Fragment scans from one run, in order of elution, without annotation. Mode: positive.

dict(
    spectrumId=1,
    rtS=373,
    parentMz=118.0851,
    peak_list=[(96.991,5),(118.085,100)]
)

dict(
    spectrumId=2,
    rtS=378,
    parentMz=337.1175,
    peak_list=[(91.052,6),(103.072,7),(125.014,28),(127.011,9),(294.916,10),(308.911,6),(310.900,4),(312.931,5),(335.209,5),(337.114,100)]
)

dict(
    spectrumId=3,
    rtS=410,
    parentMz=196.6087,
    peak_list=[(98.973,15),(123.044,13),(137.050,12),(156.960,20),(161.036,22),(171.044,14),(174.970,100),(176.042,18),(179.046,39),(192.974,15)]
)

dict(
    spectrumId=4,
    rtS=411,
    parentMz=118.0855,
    peak_list=[(104.037,9),(118.086,100)]
)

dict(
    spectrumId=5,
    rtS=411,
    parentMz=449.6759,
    peak_list=[(84.042,13),(130.049,59),(177.032,21),(237.071,12),(368.871,9),(370.884,9),(388.891,10),(441.164,20),(441.659,10),(449.676,100)]
)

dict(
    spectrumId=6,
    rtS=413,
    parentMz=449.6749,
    peak_list=[(76.038,29),(84.042,26),(130.047,57),(228.097,12),(247.084,10),(252.094,10),(352.868,11),(412.152,15),(441.680,14),(449.681,100)]
)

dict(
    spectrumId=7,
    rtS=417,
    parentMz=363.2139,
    peak_list=[(133.097,11),(217.064,10),(272.927,8),(301.933,10),(302.879,12),(317.172,10),(337.385,12),(338.909,14),(341.983,9),(363.212,100)]
)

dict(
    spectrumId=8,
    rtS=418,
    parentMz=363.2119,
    peak_list=[(195.139,9),(282.922,9),(319.388,8),(320.885,13),(322.138,12),(325.136,9),(331.189,8),(356.928,8),(357.181,11),(363.215,100)]
)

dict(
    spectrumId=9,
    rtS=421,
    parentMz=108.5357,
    peak_list=[(87.004,100),(88.005,50),(95.031,76),(95.054,72),(96.009,65),(98.014,83)]
)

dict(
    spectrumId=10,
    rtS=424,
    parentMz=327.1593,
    peak_list=[(155.092,16),(235.102,12),(254.023,13),(265.147,15),(271.093,21),(284.123,12),(297.115,14),(302.090,14),(310.374,16),(327.161,100)]
)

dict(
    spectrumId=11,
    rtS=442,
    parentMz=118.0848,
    peak_list=[(113.960,7),(118.086,100)]
)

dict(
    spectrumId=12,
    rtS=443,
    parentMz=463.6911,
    peak_list=[(130.048,15),(177.025,9),(273.107,7),(292.858,8),(320.890,11),(384.153,11),(423.378,7),(455.182,9),(459.225,14),(463.690,100)]
)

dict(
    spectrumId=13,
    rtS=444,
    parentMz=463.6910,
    peak_list=[(84.040,24),(130.047,14),(177.034,16),(235.134,14),(383.655,18),(426.173,20),(426.679,13),(459.214,17),(460.224,15),(463.692,100)]
)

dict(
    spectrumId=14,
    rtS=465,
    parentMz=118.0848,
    peak_list=[(116.966,5),(117.958,8),(118.085,100),(118.128,14)]
)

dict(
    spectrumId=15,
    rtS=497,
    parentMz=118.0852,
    peak_list=[(94.945,4),(118.085,100)]
)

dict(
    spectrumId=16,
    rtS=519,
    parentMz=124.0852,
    peak_list=[(84.955,5),(99.947,5),(109.017,7),(124.084,100)]
)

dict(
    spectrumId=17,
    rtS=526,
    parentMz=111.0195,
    peak_list=[(79.016,18),(87.002,27),(88.005,58),(88.021,49),(96.009,24),(97.008,100),(97.027,31),(98.975,13),(106.014,31),(109.021,14)]
)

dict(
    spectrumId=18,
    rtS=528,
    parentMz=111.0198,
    peak_list=[(87.004,89),(88.004,83),(96.011,100),(97.009,52),(98.009,35),(99.013,85),(106.014,70),(107.014,69),(109.027,28)]
)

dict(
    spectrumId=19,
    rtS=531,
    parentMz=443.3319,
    peak_list=[(271.268,4),(271.894,4),(349.107,4),(350.904,4),(360.371,4),(380.855,4),(390.855,6),(396.661,4),(418.021,6),(443.335,100)]
)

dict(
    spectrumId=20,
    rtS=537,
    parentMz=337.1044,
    peak_list=[(176.976,14),(250.862,9),(297.161,11),(306.096,10),(308.906,15),(320.881,14),(323.023,12),(332.234,12),(335.226,15),(337.100,100)]
)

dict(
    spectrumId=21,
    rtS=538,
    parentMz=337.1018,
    peak_list=[(99.989,10),(181.821,14),(246.094,10),(248.943,12),(274.107,13),(284.931,10),(311.884,11),(317.185,9),(330.849,11),(337.107,100)]
)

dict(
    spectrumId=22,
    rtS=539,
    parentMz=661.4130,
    peak_list=[(400.358,8),(408.924,7),(435.230,8),(462.253,8),(476.263,10),(589.369,11),(590.358,9),(600.735,9),(636.961,8),(661.413,100)]
)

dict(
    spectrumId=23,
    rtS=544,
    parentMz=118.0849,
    peak_list=[(100.038,2),(118.086,100)]
)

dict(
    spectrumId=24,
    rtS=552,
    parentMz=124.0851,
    peak_list=[(84.960,23),(124.085,100)]
)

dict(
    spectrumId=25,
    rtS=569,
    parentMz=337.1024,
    peak_list=[(93.069,11),(174.898,10),(209.040,9),(225.099,15),(268.951,12),(269.916,13),(293.914,10),(299.904,15),(309.897,12),(337.106,100)]
)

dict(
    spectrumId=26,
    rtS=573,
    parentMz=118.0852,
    peak_list=[(87.094,8),(92.945,9),(115.966,5),(118.083,100)]
)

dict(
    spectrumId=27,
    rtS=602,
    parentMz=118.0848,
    peak_list=[(99.063,3),(118.084,100)]
)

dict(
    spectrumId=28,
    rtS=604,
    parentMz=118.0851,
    peak_list=[(76.930,4),(118.086,100)]
)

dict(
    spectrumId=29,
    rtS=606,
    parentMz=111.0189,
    peak_list=[(80.890,25),(87.003,25),(88.005,32),(88.024,36),(96.012,25),(97.010,100),(98.008,47),(100.013,38),(106.015,82),(109.017,32)]
)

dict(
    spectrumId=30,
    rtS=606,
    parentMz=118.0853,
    peak_list=[(94.942,15),(118.084,100)]
)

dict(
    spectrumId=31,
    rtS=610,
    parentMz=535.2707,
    peak_list=[(405.203,4),(419.223,5),(433.239,5),(434.244,4),(435.251,6),(447.222,4),(506.232,3),(507.275,7),(508.277,4),(535.270,100)]
)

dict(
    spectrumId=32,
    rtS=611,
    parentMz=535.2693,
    peak_list=[(391.832,3),(419.220,3),(427.773,3),(433.215,6),(434.246,3),(435.221,3),(435.258,5),(447.209,11),(461.233,3),(535.271,100)]
)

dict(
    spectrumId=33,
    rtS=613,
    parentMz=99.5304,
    peak_list=[(89.002,22),(92.952,13),(97.012,100)]
)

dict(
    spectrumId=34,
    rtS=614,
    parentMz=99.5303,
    peak_list=[(88.001,37),(88.021,61),(97.007,69),(97.023,100),(98.005,20)]
)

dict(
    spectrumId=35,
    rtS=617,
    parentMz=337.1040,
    peak_list=[(91.053,10),(135.116,8),(198.887,10),(241.892,10),(250.987,12),(290.851,8),(307.903,9),(308.895,20),(332.880,8),(337.104,100)]
)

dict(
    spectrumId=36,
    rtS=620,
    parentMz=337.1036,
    peak_list=[(128.106,13),(290.901,23),(292.877,11),(314.888,20),(319.914,16),(320.882,13),(321.330,18),(322.383,13),(331.212,12),(337.100,100)]
)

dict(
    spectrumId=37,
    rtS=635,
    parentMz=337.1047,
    peak_list=[(128.100,9),(139.111,9),(147.116,15),(209.146,12),(281.077,9),(293.894,16),(306.911,10),(310.829,9),(334.875,10),(337.103,100)]
)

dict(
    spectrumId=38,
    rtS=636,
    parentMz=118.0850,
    peak_list=[(75.053,5),(118.085,100)]
)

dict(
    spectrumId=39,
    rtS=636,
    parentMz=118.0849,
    peak_list=[(116.970,35),(117.075,12),(117.930,4),(117.959,13),(118.084,100),(118.123,13)]
)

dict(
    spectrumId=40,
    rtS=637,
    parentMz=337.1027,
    peak_list=[(96.993,10),(141.050,9),(190.952,10),(216.995,15),(266.869,10),(294.897,12),(308.902,11),(313.886,12),(325.246,20),(337.105,100)]
)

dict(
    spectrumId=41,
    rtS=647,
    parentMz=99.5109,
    peak_list=[(88.003,58),(97.009,100)]
)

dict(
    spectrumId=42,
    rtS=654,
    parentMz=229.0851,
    peak_list=[(163.945,10),(163.966,15),(175.036,10),(183.936,10),(186.979,11),(193.064,12),(211.070,18),(213.055,22),(226.902,11),(229.088,100)]
)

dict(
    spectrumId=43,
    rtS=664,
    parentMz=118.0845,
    peak_list=[(85.027,5),(88.021,6),(94.944,5),(104.939,7),(118.084,100)]
)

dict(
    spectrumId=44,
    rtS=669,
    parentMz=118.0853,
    peak_list=[(94.939,4),(118.085,100)]
)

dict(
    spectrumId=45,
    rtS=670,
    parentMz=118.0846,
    peak_list=[(114.018,12),(118.084,100)]
)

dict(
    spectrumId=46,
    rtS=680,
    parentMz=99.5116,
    peak_list=[(82.065,10),(88.005,24),(97.010,100),(97.121,7)]
)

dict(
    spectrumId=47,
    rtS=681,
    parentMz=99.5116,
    peak_list=[(74.934,72),(97.008,100),(97.104,45)]
)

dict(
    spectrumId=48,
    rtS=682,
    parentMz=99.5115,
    peak_list=[(78.998,22),(88.003,46),(97.009,100),(98.008,14)]
)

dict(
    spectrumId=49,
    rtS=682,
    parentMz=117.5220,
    peak_list=[(76.933,100)]
)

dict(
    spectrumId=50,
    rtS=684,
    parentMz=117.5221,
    peak_list=[(74.950,95),(104.018,100),(107.017,95),(115.963,95)]
)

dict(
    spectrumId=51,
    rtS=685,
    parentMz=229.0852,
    peak_list=[(86.095,13),(133.974,11),(143.048,12),(145.956,17),(159.091,12),(175.043,28),(213.055,18),(214.058,11),(220.089,14),(229.083,100)]
)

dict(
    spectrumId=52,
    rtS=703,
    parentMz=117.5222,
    peak_list=[(75.932,100),(104.938,83)]
)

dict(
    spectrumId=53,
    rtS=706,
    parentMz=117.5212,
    peak_list=[(74.936,73),(76.932,73),(94.947,100),(95.948,100)]
)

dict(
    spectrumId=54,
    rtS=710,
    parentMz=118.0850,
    peak_list=[(94.942,2),(118.084,100)]
)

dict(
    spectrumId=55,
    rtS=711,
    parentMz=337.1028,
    peak_list=[(162.903,10),(177.083,10),(211.202,9),(275.129,10),(275.932,9),(288.867,9),(289.859,8),(308.865,23),(318.136,12),(337.106,100)]
)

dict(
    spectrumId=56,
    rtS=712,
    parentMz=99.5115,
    peak_list=[(79.997,12),(87.006,12),(88.002,17),(97.008,100),(98.003,10)]
)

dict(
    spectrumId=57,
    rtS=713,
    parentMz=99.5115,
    peak_list=[(88.003,72),(88.999,29),(97.009,100)]
)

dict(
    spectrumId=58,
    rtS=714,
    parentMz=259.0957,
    peak_list=[(131.085,11),(171.076,8),(189.055,11),(209.910,8),(229.021,11),(229.053,21),(235.890,12),(243.069,12),(253.904,14),(259.098,100)]
)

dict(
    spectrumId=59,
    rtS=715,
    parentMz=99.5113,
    peak_list=[(82.064,12),(84.993,15),(97.008,100),(97.991,10)]
)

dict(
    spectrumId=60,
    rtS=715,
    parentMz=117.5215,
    peak_list=[(83.085,100)]
)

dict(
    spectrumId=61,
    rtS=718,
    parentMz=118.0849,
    peak_list=[(116.970,18),(117.066,6),(117.954,11),(118.086,100)]
)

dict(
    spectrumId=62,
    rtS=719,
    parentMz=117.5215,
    peak_list=[(76.930,100),(110.964,60),(112.956,95)]
)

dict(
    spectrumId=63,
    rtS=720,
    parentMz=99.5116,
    peak_list=[(88.004,15),(97.008,66),(97.510,11),(98.005,15),(99.511,100)]
)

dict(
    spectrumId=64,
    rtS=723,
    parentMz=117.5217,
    peak_list=[(76.131,66),(115.957,100)]
)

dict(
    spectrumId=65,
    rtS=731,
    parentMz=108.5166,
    peak_list=[(93.037,64),(97.995,96),(98.017,100)]
)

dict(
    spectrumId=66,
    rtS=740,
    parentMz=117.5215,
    peak_list=[(116.972,100),(117.075,49),(117.958,56)]
)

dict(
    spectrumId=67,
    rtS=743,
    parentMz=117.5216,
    peak_list=[(94.943,100)]
)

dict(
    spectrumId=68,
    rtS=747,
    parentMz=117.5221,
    peak_list=[(76.928,72),(95.949,100)]
)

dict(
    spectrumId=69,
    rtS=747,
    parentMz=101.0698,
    peak_list=[(89.002,6),(97.009,7),(98.006,6),(101.068,100)]
)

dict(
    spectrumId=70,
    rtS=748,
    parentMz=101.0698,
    peak_list=[(98.007,5),(101.070,100)]
)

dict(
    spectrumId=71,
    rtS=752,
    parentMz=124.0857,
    peak_list=[(83.059,1),(124.085,100)]
)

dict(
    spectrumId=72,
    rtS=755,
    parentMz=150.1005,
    peak_list=[(80.946,18),(92.902,8),(108.051,10),(110.063,6),(135.063,12),(150.098,100)]
)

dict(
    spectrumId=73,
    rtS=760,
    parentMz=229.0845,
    peak_list=[(135.062,12),(144.077,11),(145.952,14),(163.963,34),(181.073,11),(186.067,13),(186.976,22),(213.061,11),(214.066,38),(229.081,100)]
)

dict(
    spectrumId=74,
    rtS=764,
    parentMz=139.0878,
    peak_list=[(80.946,16),(98.068,20),(98.094,12),(110.069,13),(111.092,10),(115.058,12),(116.977,15),(120.959,13),(134.982,17),(139.087,100)]
)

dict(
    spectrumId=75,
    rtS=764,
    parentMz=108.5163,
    peak_list=[(90.555,57),(98.010,60),(99.635,30),(104.767,94),(108.515,100)]
)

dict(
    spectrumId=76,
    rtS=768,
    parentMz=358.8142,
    peak_list=[(80.947,18),(139.965,25),(184.048,25),(186.929,31),(190.900,100),(191.108,25),(208.882,23),(327.217,26),(353.830,18),(357.265,15)]
)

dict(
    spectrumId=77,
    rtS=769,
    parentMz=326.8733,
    peak_list=[(90.976,42),(158.963,44),(210.886,16),(233.901,16),(251.912,17),(256.885,44),(261.894,100),(263.893,51),(279.902,30),(285.906,16)]
)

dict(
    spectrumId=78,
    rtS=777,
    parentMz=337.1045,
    peak_list=[(84.047,8),(158.964,8),(188.908,7),(216.907,9),(245.123,7),(252.840,7),(264.822,6),(275.070,10),(313.049,6),(337.102,100)]
)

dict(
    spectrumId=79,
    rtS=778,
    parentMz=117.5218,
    peak_list=[(114.019,100)]
)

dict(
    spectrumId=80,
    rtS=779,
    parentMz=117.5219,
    peak_list=[(76.924,64),(98.963,100)]
)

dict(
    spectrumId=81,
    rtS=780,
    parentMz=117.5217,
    peak_list=[(76.932,100)]
)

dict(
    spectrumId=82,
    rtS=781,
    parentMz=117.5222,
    peak_list=[(94.942,100)]
)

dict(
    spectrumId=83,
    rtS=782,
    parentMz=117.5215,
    peak_list=[(76.932,100),(85.039,83),(94.935,83)]
)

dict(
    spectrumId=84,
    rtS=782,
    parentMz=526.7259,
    peak_list=[(153.981,13),(188.905,24),(190.900,100),(191.899,17),(226.934,15),(239.869,12),(254.931,12),(292.202,12),(359.827,14),(439.714,13)]
)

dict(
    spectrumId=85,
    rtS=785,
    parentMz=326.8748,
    peak_list=[(90.975,21),(158.965,37),(215.905,16),(228.895,26),(229.893,14),(243.882,14),(261.894,100),(263.886,28),(271.097,17),(279.902,54)]
)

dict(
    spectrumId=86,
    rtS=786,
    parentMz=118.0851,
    peak_list=[(76.932,11),(77.940,6),(94.943,7),(118.083,100)]
)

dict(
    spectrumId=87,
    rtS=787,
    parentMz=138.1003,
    peak_list=[(80.949,11),(91.949,14),(116.969,20),(119.955,9),(120.017,11),(120.055,14),(132.071,11),(138.103,100)]
)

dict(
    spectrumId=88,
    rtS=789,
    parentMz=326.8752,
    peak_list=[(158.961,41),(233.896,29),(238.874,35),(251.906,31),(256.886,35),(261.890,100),(264.890,37),(279.904,97),(284.895,29),(297.116,42)]
)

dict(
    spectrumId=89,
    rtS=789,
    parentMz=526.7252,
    peak_list=[(184.990,9),(188.907,31),(190.902,100),(191.902,36),(226.918,10),(328.877,8),(358.812,9),(359.812,7),(360.809,7),(433.378,8)]
)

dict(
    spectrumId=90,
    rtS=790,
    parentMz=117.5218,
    peak_list=[(75.053,100),(76.934,78)]
)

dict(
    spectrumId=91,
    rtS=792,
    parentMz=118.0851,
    peak_list=[(116.969,80),(117.065,10),(117.957,46),(118.086,100)]
)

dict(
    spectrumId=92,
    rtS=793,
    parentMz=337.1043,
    peak_list=[(90.976,11),(107.970,9),(190.900,24),(225.068,12),(252.855,9),(293.956,7),(296.132,14),(302.892,21),(331.872,8),(337.100,100)]
)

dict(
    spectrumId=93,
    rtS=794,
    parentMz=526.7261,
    peak_list=[(150.051,12),(190.881,15),(190.903,100),(191.899,18),(208.907,38),(226.946,12),(348.118,13),(427.756,12),(463.484,12),(486.974,14)]
)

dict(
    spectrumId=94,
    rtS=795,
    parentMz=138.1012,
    peak_list=[(79.035,9),(97.072,12),(111.094,7),(116.949,6),(116.974,10),(122.061,8),(126.958,8),(138.100,100)]
)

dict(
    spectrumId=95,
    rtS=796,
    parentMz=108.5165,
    peak_list=[(97.009,100)]
)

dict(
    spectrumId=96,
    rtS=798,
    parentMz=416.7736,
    peak_list=[(80.947,100),(82.947,9),(180.879,8),(184.893,8),(190.896,8),(208.899,7),(284.738,8),(353.117,12),(384.469,8),(395.314,8)]
)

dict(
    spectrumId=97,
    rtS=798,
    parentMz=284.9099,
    peak_list=[(210.884,24),(233.903,21),(235.897,14),(242.256,16),(251.919,16),(256.892,21),(261.894,70),(267.164,18),(279.903,100),(281.901,16)]
)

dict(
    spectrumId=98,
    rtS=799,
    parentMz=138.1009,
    peak_list=[(97.073,8),(110.077,6),(116.944,5),(118.956,7),(121.036,6),(138.099,100)]
)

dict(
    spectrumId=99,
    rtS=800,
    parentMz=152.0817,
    peak_list=[(111.025,18),(111.059,27),(112.069,17),(112.110,18),(121.058,14),(125.082,12),(126.091,15),(135.050,13),(136.092,13),(152.083,100)]
)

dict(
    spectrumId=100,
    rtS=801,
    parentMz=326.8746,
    peak_list=[(90.975,20),(233.899,37),(240.872,19),(251.906,17),(253.902,15),(261.894,100),(263.883,18),(281.890,23),(284.911,32),(286.911,18)]
)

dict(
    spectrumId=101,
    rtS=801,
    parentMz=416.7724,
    peak_list=[(80.948,100),(82.944,9),(123.041,9),(188.899,10),(216.918,11),(249.856,11),(258.892,10),(347.059,10),(389.087,10),(404.110,12)]
)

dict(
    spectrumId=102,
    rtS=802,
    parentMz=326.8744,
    peak_list=[(116.969,17),(158.968,17),(243.883,30),(259.098,15),(261.890,95),(262.897,41),(263.889,38),(279.907,100),(284.910,39),(297.115,15)]
)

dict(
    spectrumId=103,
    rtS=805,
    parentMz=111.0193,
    peak_list=[(79.997,7),(88.004,84),(88.997,9),(97.009,100),(98.007,32),(106.014,86),(106.996,6),(107.011,17),(109.019,16),(111.019,5)]
)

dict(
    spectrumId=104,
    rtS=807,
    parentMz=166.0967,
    peak_list=[(80.052,5),(80.947,4),(84.044,5),(108.045,4),(121.076,4),(124.069,5),(124.088,10),(125.070,4),(138.063,6),(166.101,100)]
)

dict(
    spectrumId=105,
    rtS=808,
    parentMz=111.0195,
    peak_list=[(78.998,7),(82.052,5),(88.003,35),(88.990,5),(97.009,100),(98.005,14),(100.014,10),(103.034,7),(106.014,79),(109.016,15)]
)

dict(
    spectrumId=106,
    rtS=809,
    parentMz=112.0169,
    peak_list=[(78.997,9),(79.998,5),(88.005,23),(89.004,7),(97.009,100),(98.006,17),(100.017,8),(106.013,41),(107.012,4),(109.017,21)]
)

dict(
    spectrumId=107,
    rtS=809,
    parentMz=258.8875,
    peak_list=[(90.974,100),(133.070,19),(134.096,19),(173.111,26),(190.901,26),(227.074,20),(228.889,23),(244.070,24),(257.135,27),(257.267,40)]
)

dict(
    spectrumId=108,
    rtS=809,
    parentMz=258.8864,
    peak_list=[(90.975,100),(107.967,28),(108.986,17),(126.099,23),(137.125,18),(189.049,43),(217.047,34),(220.115,20),(226.063,21),(257.158,24)]
)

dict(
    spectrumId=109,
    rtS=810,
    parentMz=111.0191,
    peak_list=[(87.978,12),(88.003,26),(89.000,12),(94.076,10),(97.009,100),(98.006,16),(100.012,14),(106.015,49),(109.017,21),(111.019,14)]
)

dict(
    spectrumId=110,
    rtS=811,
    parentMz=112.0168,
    peak_list=[(87.982,6),(88.004,36),(88.999,10),(97.008,100),(98.006,31),(100.010,6),(101.011,12),(106.013,72),(107.012,25),(109.019,9)]
)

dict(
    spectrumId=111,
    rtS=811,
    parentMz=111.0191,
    peak_list=[(87.868,3),(88.004,47),(89.002,5),(96.005,3),(96.972,6),(97.008,100),(98.006,9),(106.011,32),(109.019,20)]
)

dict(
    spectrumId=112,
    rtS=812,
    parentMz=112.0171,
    peak_list=[(79.000,4),(88.003,22),(89.004,4),(97.007,100),(98.007,9),(100.013,8),(101.006,4),(103.858,4),(106.015,58),(107.011,10)]
)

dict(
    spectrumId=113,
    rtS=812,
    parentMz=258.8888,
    peak_list=[(90.975,69),(147.041,51),(162.038,52),(163.083,43),(202.059,43),(215.889,100),(229.048,69),(231.123,48),(243.067,88),(245.120,71)]
)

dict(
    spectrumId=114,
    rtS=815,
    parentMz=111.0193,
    peak_list=[(83.999,13),(88.003,37),(97.008,100),(98.007,51),(100.010,15),(101.011,8),(106.014,65),(107.009,15),(109.017,18),(111.021,14)]
)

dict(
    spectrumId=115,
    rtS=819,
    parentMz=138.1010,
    peak_list=[(80.945,9),(97.075,10),(111.051,4),(116.975,5),(118.964,6),(123.077,7),(127.970,7),(128.959,6),(138.100,100)]
)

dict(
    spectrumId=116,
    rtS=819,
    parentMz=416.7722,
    peak_list=[(80.948,100),(82.942,12),(107.967,9),(162.906,13),(184.980,9),(190.899,9),(221.935,15),(284.815,9),(371.009,12),(387.755,11)]
)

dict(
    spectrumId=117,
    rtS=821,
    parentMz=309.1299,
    peak_list=[(80.948,25),(82.944,15),(107.968,14),(166.025,12),(170.937,14),(176.934,14),(184.877,13),(240.895,20),(248.181,14),(309.132,100)]
)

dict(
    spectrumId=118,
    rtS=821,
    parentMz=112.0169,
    peak_list=[(78.998,9),(87.876,6),(88.003,63),(89.000,19),(97.008,59),(98.006,23),(100.017,11),(106.014,100),(107.011,23),(112.019,6)]
)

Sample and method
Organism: Citrus sinensis
Mass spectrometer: maXis 4G
Study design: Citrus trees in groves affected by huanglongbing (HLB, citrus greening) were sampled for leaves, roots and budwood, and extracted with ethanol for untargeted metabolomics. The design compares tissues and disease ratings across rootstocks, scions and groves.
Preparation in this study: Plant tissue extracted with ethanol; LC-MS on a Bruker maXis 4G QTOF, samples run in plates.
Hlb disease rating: 5
Strain: Valencia
Genotype: rootstock: Swingle
Material: Budwood
Project: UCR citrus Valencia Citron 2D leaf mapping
